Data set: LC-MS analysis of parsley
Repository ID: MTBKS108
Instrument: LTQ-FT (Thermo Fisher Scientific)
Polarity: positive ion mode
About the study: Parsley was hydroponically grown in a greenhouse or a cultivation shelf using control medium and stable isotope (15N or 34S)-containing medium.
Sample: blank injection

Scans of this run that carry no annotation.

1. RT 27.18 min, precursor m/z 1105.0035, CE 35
> 943.343 : 100

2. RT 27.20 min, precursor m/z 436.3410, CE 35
> 390.961 : 100

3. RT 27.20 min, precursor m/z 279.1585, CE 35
> 148.998 : 28
> 167.025 : 4
> 204.818 : 100
> 261.141 : 5

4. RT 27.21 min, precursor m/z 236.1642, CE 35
> 150.968 : 8
> 165.987 : 100

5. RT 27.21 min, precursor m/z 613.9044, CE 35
> 256.206 : 46
> 282.146 : 34
> 337.293 : 36
> 358.063 : 49
> 534.100 : 49
> 565.444 : 46
> 571.564 : 43
> 595.435 : 100
> 596.216 : 79
> 604.357 : 87

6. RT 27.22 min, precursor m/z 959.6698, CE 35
> 952.665 : 100

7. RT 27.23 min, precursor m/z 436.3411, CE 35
> 390.263 : 8
> 390.991 : 100

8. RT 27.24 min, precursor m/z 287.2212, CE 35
> 163.039 : 38
> 174.924 : 30
> 213.074 : 31
> 222.929 : 45
> 225.008 : 65
> 244.868 : 30
> 246.915 : 25
> 269.103 : 98
> 270.900 : 100
> 271.941 : 39

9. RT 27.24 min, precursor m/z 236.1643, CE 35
> 151.093 : 9
> 165.988 : 100

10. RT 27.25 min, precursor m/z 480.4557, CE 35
> 290.935 : 25
> 306.280 : 30
> 317.243 : 44
> 388.709 : 28
> 434.077 : 100
> 439.072 : 42
> 461.353 : 35
> 463.241 : 15

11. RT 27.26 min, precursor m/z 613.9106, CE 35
> 552.221 : 100
> 567.869 : 92
> 569.997 : 54
> 575.307 : 47
> 585.952 : 29

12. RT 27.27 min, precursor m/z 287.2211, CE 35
> 174.995 : 32
> 189.126 : 20
> 199.167 : 21
> 223.006 : 27
> 225.001 : 55
> 242.138 : 14
> 246.058 : 18
> 269.264 : 100
> 271.015 : 100
> 271.978 : 22

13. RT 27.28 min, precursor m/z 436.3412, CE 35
> 148.908 : 5
> 279.237 : 4
> 391.152 : 100

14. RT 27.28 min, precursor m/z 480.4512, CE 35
> 198.129 : 51
> 434.817 : 14
> 439.106 : 14
> 443.768 : 67
> 444.443 : 12
> 454.896 : 16
> 462.013 : 100
> 463.275 : 49
> 465.082 : 40
> 468.981 : 11

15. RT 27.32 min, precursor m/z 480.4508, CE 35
> 255.180 : 31
> 351.978 : 27
> 433.761 : 50
> 439.970 : 62
> 442.699 : 48
> 461.669 : 100
> 462.653 : 83
> 463.454 : 44
> 465.278 : 34
> 470.970 : 52

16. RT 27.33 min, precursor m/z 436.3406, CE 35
> 374.235 : 5
> 391.120 : 15
> 392.041 : 100
> 418.892 : 8
> 419.936 : 4

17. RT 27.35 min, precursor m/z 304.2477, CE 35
> 198.888 : 5
> 258.269 : 5
> 262.912 : 35
> 280.839 : 7
> 285.979 : 14
> 286.712 : 100

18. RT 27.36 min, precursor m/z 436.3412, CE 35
> 331.267 : 4
> 379.899 : 5
> 391.064 : 16
> 392.051 : 100
> 396.084 : 6
> 418.875 : 8

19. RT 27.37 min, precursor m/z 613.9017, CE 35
> 334.395 : 55
> 568.039 : 81
> 595.543 : 100
> 600.049 : 81

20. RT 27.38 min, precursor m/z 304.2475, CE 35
> 199.105 : 13
> 240.866 : 7
> 257.954 : 5
> 259.021 : 5
> 262.928 : 41
> 286.218 : 100
> 286.934 : 74

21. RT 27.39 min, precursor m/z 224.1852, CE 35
> 178.009 : 4
> 182.894 : 69
> 206.000 : 7
> 207.027 : 100
> 208.061 : 13

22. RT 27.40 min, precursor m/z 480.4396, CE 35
> 185.141 : 15
> 296.808 : 16
> 377.208 : 17
> 421.963 : 15
> 433.190 : 23
> 438.296 : 17
> 443.942 : 21
> 444.871 : 14
> 461.905 : 59
> 463.048 : 100

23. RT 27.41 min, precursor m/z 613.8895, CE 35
> 222.875 : 27
> 281.259 : 24
> 357.282 : 31
> 552.864 : 18
> 589.916 : 31
> 590.854 : 31
> 595.355 : 38
> 596.110 : 100

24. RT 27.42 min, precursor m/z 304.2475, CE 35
> 199.133 : 11
> 258.174 : 4
> 262.905 : 36
> 286.186 : 34
> 286.984 : 100

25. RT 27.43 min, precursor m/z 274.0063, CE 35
> 163.057 : 89
> 164.119 : 41
> 176.108 : 34
> 217.058 : 48
> 231.073 : 74
> 231.809 : 37
> 232.986 : 95
> 245.978 : 44
> 255.216 : 53
> 256.107 : 100

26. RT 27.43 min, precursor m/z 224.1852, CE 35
> 178.077 : 5
> 182.846 : 62
> 200.865 : 6
> 206.073 : 10
> 207.072 : 100
> 208.096 : 11

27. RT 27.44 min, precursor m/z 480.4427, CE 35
> 146.032 : 24
> 295.019 : 34
> 306.106 : 21
> 377.918 : 15
> 382.202 : 15
> 434.037 : 79
> 443.732 : 29
> 461.723 : 80
> 462.944 : 100
> 464.831 : 15

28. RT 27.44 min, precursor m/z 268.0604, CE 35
> 108.990 : 14
> 195.897 : 11
> 211.061 : 11
> 223.179 : 21
> 226.885 : 60
> 232.158 : 11
> 249.249 : 44
> 250.168 : 100
> 251.296 : 17
> 251.944 : 11

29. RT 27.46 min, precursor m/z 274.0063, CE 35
> 135.042 : 16
> 203.159 : 26
> 211.077 : 31
> 213.950 : 14
> 233.098 : 47
> 238.153 : 17
> 245.195 : 18
> 253.867 : 19
> 255.952 : 100
> 256.840 : 49

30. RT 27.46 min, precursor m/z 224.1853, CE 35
> 178.130 : 4
> 182.863 : 57
> 204.132 : 4
> 206.958 : 100
> 207.977 : 16

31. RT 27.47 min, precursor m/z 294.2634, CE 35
> 249.095 : 100

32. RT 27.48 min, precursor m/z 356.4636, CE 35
> 201.009 : 12
> 252.796 : 18
> 257.928 : 22
> 269.073 : 31
> 311.233 : 42
> 314.792 : 100
> 320.140 : 18
> 337.829 : 51
> 339.103 : 57
> 341.260 : 22

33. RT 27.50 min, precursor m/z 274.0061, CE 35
> 108.993 : 20
> 149.052 : 44
> 163.116 : 49
> 177.143 : 38
> 231.157 : 27
> 233.006 : 62
> 250.986 : 17
> 255.203 : 49
> 255.981 : 100
> 257.129 : 21

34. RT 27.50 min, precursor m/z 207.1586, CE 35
> 89.032 : 24
> 133.065 : 52
> 145.020 : 30
> 150.988 : 100
> 189.091 : 11

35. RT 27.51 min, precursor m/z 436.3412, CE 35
> 391.283 : 15
> 392.059 : 100
> 395.850 : 8
> 419.041 : 8

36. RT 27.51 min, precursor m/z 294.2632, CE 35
> 249.075 : 100
> 276.009 : 6

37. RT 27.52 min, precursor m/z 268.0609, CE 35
> 94.958 : 8
> 184.983 : 6
> 210.267 : 6
> 211.102 : 11
> 222.820 : 14
> 226.864 : 57
> 249.277 : 49
> 250.198 : 100
> 251.123 : 6
> 252.001 : 6

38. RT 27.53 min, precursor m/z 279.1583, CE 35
> 148.942 : 28
> 204.055 : 8
> 204.915 : 100
> 237.911 : 7
> 261.102 : 6

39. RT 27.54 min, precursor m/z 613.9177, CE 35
> 222.956 : 51
> 451.889 : 34
> 481.107 : 43
> 485.136 : 100
> 570.523 : 21
> 591.189 : 37
> 596.232 : 20
> 604.891 : 42

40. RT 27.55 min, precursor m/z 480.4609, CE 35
> 299.039 : 21
> 380.188 : 31
> 400.758 : 16
> 408.845 : 21
> 438.922 : 53
> 443.666 : 96
> 456.729 : 48
> 461.916 : 75
> 463.212 : 31
> 468.963 : 100

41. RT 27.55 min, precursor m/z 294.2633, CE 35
> 249.029 : 100

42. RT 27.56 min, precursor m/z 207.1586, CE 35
> 89.010 : 20
> 133.022 : 57
> 145.046 : 29
> 151.052 : 100
> 189.112 : 11

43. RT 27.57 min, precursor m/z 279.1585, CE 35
> 148.963 : 34
> 166.925 : 4
> 204.786 : 100
> 237.809 : 10
> 261.204 : 11

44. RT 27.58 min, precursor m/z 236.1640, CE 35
> 150.942 : 9
> 166.056 : 100

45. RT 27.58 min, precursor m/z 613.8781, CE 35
> 220.966 : 100
> 567.968 : 77

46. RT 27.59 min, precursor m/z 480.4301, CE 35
> 344.813 : 25
> 395.051 : 34
> 438.943 : 100
> 453.963 : 69
> 461.875 : 66
> 463.058 : 27

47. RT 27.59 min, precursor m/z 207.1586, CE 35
> 88.917 : 23
> 132.911 : 50
> 144.975 : 27
> 150.951 : 100
> 189.113 : 12

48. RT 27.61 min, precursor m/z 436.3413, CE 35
> 390.939 : 100

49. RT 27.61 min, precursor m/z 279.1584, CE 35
> 94.945 : 4
> 149.000 : 100
> 161.157 : 5
> 166.914 : 19
> 221.143 : 4
> 233.059 : 9
> 237.198 : 9
> 237.908 : 26
> 243.242 : 4
> 261.164 : 35

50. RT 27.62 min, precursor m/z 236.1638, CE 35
> 151.087 : 9
> 166.074 : 100

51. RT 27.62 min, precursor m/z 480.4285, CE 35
> 222.275 : 53
> 340.145 : 46
> 353.097 : 43
> 421.248 : 58
> 423.787 : 100
> 425.296 : 87
> 434.924 : 85
> 455.014 : 46
> 461.939 : 83
> 462.753 : 96

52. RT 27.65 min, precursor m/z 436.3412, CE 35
> 390.995 : 100

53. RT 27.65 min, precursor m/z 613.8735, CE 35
> 356.146 : 23
> 359.002 : 15
> 521.490 : 20
> 559.969 : 22
> 569.600 : 12
> 578.420 : 20
> 594.287 : 14
> 595.443 : 100
> 597.535 : 19
> 599.086 : 18

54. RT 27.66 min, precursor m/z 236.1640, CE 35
> 151.035 : 7
> 166.064 : 100

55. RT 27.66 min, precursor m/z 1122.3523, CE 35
> 767.165 : 8
> 777.595 : 11
> 779.555 : 19
> 870.760 : 5
> 878.196 : 38
> 878.903 : 20
> 890.968 : 14
> 898.098 : 9
> 990.064 : 100
> 991.060 : 20

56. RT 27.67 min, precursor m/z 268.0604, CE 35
> 95.037 : 20
> 109.008 : 12
> 166.987 : 15
> 192.225 : 15
> 226.826 : 64
> 231.253 : 13
> 250.190 : 100
> 251.245 : 32
> 252.071 : 43
> 253.005 : 26

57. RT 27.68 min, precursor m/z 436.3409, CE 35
> 390.989 : 100

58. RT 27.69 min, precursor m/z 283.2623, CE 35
> 95.019 : 11
> 109.006 : 13
> 123.071 : 8
> 134.994 : 11
> 149.005 : 9
> 213.097 : 8
> 241.109 : 12
> 247.186 : 44
> 265.219 : 100
> 267.071 : 9

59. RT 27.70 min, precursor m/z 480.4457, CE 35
> 198.129 : 44
> 391.362 : 46
> 416.095 : 100
> 421.338 : 24
> 434.097 : 50
> 434.822 : 46
> 437.052 : 48
> 461.958 : 24
> 463.538 : 22
> 464.999 : 100

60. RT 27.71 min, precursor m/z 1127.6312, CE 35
> 1055.353 : 100
> 1065.017 : 62
> 1074.149 : 56

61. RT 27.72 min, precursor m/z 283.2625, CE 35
> 93.077 : 5
> 94.978 : 9
> 109.082 : 7
> 121.071 : 7
> 123.019 : 6
> 135.049 : 13
> 149.041 : 16
> 163.048 : 7
> 265.186 : 100
> 267.034 : 7

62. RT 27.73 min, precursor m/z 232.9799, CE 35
> 191.808 : 100
> 209.784 : 12
> 217.998 : 15

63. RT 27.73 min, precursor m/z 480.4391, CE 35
> 380.178 : 49
> 382.038 : 27
> 420.827 : 39
> 433.443 : 59
> 439.244 : 100
> 439.979 : 31
> 456.783 : 74
> 461.844 : 31
> 462.770 : 61
> 464.942 : 19

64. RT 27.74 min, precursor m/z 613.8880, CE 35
> 207.260 : 30
> 358.105 : 36
> 371.768 : 23
> 518.022 : 28
> 559.483 : 66
> 568.035 : 14
> 572.836 : 54
> 595.474 : 58
> 596.718 : 100

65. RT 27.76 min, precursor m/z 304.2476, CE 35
> 258.308 : 7
> 262.846 : 38
> 280.912 : 7
> 286.073 : 55
> 286.880 : 100

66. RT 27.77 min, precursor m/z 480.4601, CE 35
> 258.202 : 21
> 335.169 : 66
> 368.064 : 18
> 406.760 : 18
> 420.744 : 21
> 435.090 : 38
> 439.259 : 100
> 459.871 : 54
> 462.282 : 35
> 463.182 : 99

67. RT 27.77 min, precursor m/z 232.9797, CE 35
> 177.001 : 28
> 188.931 : 15
> 194.966 : 10
> 209.779 : 89
> 215.268 : 14
> 217.952 : 100

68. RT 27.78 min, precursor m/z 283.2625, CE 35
> 95.051 : 20
> 109.024 : 13
> 120.936 : 10
> 122.965 : 12
> 134.951 : 16
> 149.103 : 9
> 241.129 : 12
> 247.207 : 40
> 265.140 : 100
> 267.116 : 13

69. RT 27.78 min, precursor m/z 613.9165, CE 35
> 280.990 : 18
> 357.302 : 25
> 531.108 : 31
> 536.195 : 26
> 596.141 : 100

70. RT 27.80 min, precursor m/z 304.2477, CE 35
> 199.082 : 15
> 240.937 : 4
> 258.050 : 9
> 258.982 : 4
> 262.825 : 44
> 280.757 : 8
> 286.153 : 34
> 286.843 : 100

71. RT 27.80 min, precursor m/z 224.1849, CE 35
> 182.915 : 70
> 206.945 : 100
> 208.018 : 15

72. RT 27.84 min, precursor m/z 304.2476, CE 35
> 199.011 : 17
> 241.082 : 4
> 262.881 : 28
> 285.961 : 5
> 286.812 : 100

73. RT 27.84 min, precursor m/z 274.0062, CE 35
> 147.027 : 29
> 149.167 : 51
> 163.038 : 100
> 177.101 : 33
> 188.214 : 32
> 211.251 : 30
> 213.095 : 36
> 215.105 : 56
> 232.955 : 70
> 256.058 : 65

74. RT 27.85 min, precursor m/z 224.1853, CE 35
> 182.805 : 62
> 206.150 : 8
> 207.119 : 100
> 207.931 : 14

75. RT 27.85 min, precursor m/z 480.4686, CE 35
> 385.785 : 19
> 421.048 : 100
> 434.001 : 19
> 435.159 : 23
> 435.922 : 64
> 439.801 : 55
> 456.429 : 36
> 464.303 : 19
> 465.201 : 22
> 470.980 : 87

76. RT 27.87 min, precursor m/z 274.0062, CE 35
> 120.866 : 18
> 149.132 : 20
> 175.110 : 20
> 189.126 : 35
> 203.238 : 23
> 214.777 : 37
> 217.150 : 50
> 228.055 : 18
> 255.266 : 100
> 256.287 : 51

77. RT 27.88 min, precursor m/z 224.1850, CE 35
> 182.923 : 59
> 207.002 : 100
> 208.111 : 10

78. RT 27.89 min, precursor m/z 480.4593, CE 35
> 401.040 : 25
> 421.308 : 57
> 430.863 : 100
> 433.745 : 31
> 439.121 : 23
> 451.849 : 50

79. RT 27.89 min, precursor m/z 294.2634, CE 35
> 248.973 : 100

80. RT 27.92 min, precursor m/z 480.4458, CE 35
> 345.300 : 18
> 433.990 : 18
> 442.028 : 24
> 444.980 : 27
> 461.962 : 78
> 463.207 : 100

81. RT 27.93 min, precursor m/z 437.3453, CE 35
> 390.662 : 8
> 391.299 : 18
> 391.996 : 100
> 395.666 : 7
> 428.677 : 8

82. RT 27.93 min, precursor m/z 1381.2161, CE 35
> 1226.047 : 100

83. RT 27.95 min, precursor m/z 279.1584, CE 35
> 148.980 : 26
> 204.879 : 100
> 237.916 : 8
> 261.107 : 5

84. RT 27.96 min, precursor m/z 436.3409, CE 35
> 279.029 : 9
> 283.247 : 4
> 391.090 : 18
> 392.044 : 100
> 419.064 : 5

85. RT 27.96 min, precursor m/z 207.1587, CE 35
> 89.006 : 20
> 133.055 : 52
> 145.078 : 34
> 151.051 : 100
> 189.042 : 11

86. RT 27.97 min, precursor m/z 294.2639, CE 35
> 249.022 : 100
> 275.979 : 4

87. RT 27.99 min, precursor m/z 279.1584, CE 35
> 148.998 : 29
> 204.814 : 100
> 237.881 : 4
> 261.180 : 7

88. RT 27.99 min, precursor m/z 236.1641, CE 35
> 150.972 : 10
> 166.037 : 100

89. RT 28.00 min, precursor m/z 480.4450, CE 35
> 434.011 : 65
> 435.137 : 58
> 435.944 : 43
> 438.694 : 100
> 461.879 : 78

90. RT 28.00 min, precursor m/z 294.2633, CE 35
> 249.034 : 100
> 275.973 : 7

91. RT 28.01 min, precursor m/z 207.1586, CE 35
> 88.870 : 23
> 133.037 : 58
> 145.030 : 32
> 151.058 : 100
> 189.060 : 13

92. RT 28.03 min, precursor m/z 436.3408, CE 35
> 390.441 : 11
> 391.104 : 100

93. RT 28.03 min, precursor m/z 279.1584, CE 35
> 148.970 : 25
> 167.092 : 8
> 204.876 : 100
> 237.890 : 8
> 261.181 : 6

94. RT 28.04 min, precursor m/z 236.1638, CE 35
> 151.013 : 9
> 166.037 : 100

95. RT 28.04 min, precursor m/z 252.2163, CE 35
> 135.962 : 5
> 207.061 : 100
> 211.018 : 43
> 224.002 : 4
> 228.770 : 7
> 234.009 : 33
> 235.205 : 7
> 236.116 : 5

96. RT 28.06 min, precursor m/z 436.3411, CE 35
> 391.033 : 100

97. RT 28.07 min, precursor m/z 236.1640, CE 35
> 151.084 : 8
> 166.047 : 100

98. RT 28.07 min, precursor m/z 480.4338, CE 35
> 213.048 : 31
> 351.292 : 30
> 386.944 : 98
> 392.196 : 54
> 416.857 : 57
> 420.238 : 100
> 433.896 : 63
> 435.233 : 39
> 438.734 : 82
> 457.046 : 23

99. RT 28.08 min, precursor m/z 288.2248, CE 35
> 176.937 : 29
> 225.060 : 50
> 225.998 : 35
> 242.190 : 27
> 243.021 : 21
> 245.752 : 19
> 246.995 : 55
> 270.102 : 82
> 270.906 : 100
> 273.081 : 21

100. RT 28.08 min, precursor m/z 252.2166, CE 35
> 207.059 : 100
> 210.990 : 51
> 229.018 : 17
> 234.023 : 48
> 235.122 : 11
